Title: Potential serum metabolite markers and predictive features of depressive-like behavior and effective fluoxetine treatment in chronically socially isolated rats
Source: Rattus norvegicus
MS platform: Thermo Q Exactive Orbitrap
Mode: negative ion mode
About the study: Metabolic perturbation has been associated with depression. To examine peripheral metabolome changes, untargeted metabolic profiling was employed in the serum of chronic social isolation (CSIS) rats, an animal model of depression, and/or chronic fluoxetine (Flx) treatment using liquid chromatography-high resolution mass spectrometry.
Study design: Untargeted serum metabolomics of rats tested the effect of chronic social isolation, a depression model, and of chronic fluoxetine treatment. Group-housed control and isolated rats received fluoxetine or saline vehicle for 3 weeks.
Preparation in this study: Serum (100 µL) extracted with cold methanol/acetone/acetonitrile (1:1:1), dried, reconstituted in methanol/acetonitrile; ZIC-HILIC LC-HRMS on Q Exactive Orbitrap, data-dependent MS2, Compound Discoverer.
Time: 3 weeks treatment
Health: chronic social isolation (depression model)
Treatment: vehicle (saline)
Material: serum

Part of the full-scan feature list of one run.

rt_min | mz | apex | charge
17.03 | 232.9255 | 7.0e3 | -
17.03 | 164.9580 | 7.0e3 | -
17.09 | 262.9894 | 2.8e4 | -
17.09 | 213.9111 | 2.7e4 | -
17.09 | 290.1720 | 2.6e4 | -
17.09 | 229.9526 | 2.5e4 | -
17.09 | 232.9320 | 1.7e4 | -
17.09 | 230.1512 | 1.3e4 | -
17.09 | 130.9848 | 1.2e4 | -
17.09 | 164.0476 | 9.9e3 | -
17.09 | 199.0231 | 9.0e3 | -
17.14 | 239.1153 | 4.6e5 | 1
17.14 | 61.9882 | 4.0e5 | -
17.14 | 132.8691 | 3.0e5 | -
17.14 | 324.0926 | 2.8e4 | 1
17.14 | 307.1026 | 2.4e4 | -
17.14 | 220.0079 | 2.0e4 | -
17.14 | 112.9838 | 1.6e4 | -
17.14 | 317.1466 | 1.0e4 | -
17.14 | 156.0062 | 7.3e3 | -
17.20 | 202.1204 | 1.2e5 | -
17.20 | 267.0722 | 8.2e3 | -
17.25 | 135.0312 | 2.7e5 | -
17.25 | 80.9752 | 2.2e4 | -
17.25 | 321.0389 | 1.8e4 | -
17.25 | 112.9829 | 1.7e4 | -
17.25 | 127.0046 | 9.5e3 | -
17.31 | 157.0128 | 3.0e5 | -
17.31 | 233.1509 | 2.2e5 | -
17.31 | 277.0127 | 1.7e5 | 1
17.31 | 199.0707 | 6.5e4 | -
17.31 | 221.0127 | 6.0e4 | -
17.31 | 187.0427 | 5.8e4 | -
17.31 | 269.0877 | 5.8e4 | 1
17.31 | 96.9704 | 5.2e4 | -
17.31 | 266.9839 | 3.8e4 | -
17.31 | 185.0130 | 3.6e4 | -
17.31 | 308.1543 | 3.0e4 | -
17.31 | 173.1304 | 2.7e4 | -
17.31 | 251.0774 | 2.2e4 | -
17.31 | 345.0002 | 1.5e4 | -
17.31 | 186.0464 | 1.4e4 | -
17.31 | 171.9873 | 1.3e4 | -
17.31 | 196.9212 | 1.3e4 | -
17.31 | 256.9553 | 1.1e4 | -
17.31 | 139.0525 | 1.0e4 | -
17.31 | 221.0307 | 8.2e3 | -
17.31 | 123.0628 | 8.2e3 | -
17.31 | 87.0207 | 8.2e3 | -
17.31 | 262.9108 | 8.1e3 | -
17.31 | 185.0827 | 8.0e3 | -
17.36 | 201.0387 | 2.2e5 | 1
17.36 | 224.9998 | 4.5e4 | -
17.36 | 211.9140 | 4.2e4 | -
17.36 | 332.1462 | 4.0e4 | -
17.36 | 148.9811 | 2.6e4 | -
17.36 | 261.0661 | 2.3e4 | -
17.36 | 187.0088 | 1.9e4 | -
17.36 | 292.9866 | 1.8e4 | -
17.36 | 238.9498 | 1.6e4 | -
17.36 | 204.0485 | 1.6e4 | -
17.36 | 172.9866 | 1.1e4 | -
17.36 | 160.0229 | 1.1e4 | -
17.36 | 128.0730 | 1.1e4 | -
17.36 | 181.0727 | 1.1e4 | -
17.36 | 88.9889 | 8.8e3 | -
17.36 | 164.0363 | 8.3e3 | -
17.42 | 91.0293 | 2.2e5 | -
17.42 | 116.9084 | 1.8e5 | -
17.42 | 89.0476 | 4.4e4 | -
17.42 | 89.0363 | 2.1e4 | -
17.42 | 77.0156 | 1.4e4 | -
17.42 | 177.0129 | 1.2e4 | -
17.42 | 118.0173 | 8.2e3 | -
17.47 | 129.0570 | 3.0e5 | -
17.47 | 174.0028 | 2.8e5 | 1
17.47 | 101.9820 | 1.3e4 | -
17.47 | 293.0489 | 1.1e4 | -
17.47 | 88.0412 | 1.0e4 | -
17.47 | 235.9540 | 7.5e3 | -
17.53 | 61.9882 | 5.1e5 | -
17.53 | 75.0089 | 3.9e5 | -
17.53 | 101.0254 | 2.2e5 | -
17.53 | 86.0002 | 1.6e5 | -
17.53 | 89.0340 | 3.5e4 | -
17.53 | 211.0842 | 3.3e4 | -
17.53 | 215.0334 | 2.4e4 | -
17.53 | 242.0521 | 2.2e4 | -
17.53 | 112.9909 | 1.9e4 | -
17.53 | 115.0221 | 1.4e4 | -
17.53 | 176.8441 | 1.0e4 | -
17.53 | 132.8711 | 9.8e3 | -
17.53 | 153.0316 | 8.7e3 | -
17.53 | 180.9244 | 8.1e3 | -
17.53 | 165.0315 | 8.0e3 | -
17.53 | 173.9986 | 7.2e3 | -
17.53 | 118.9282 | 7.1e3 | -
17.58 | 89.0027 | 6.1e4 | -
17.58 | 129.0206 | 2.4e4 | -
17.58 | 143.0724 | 2.3e4 | -
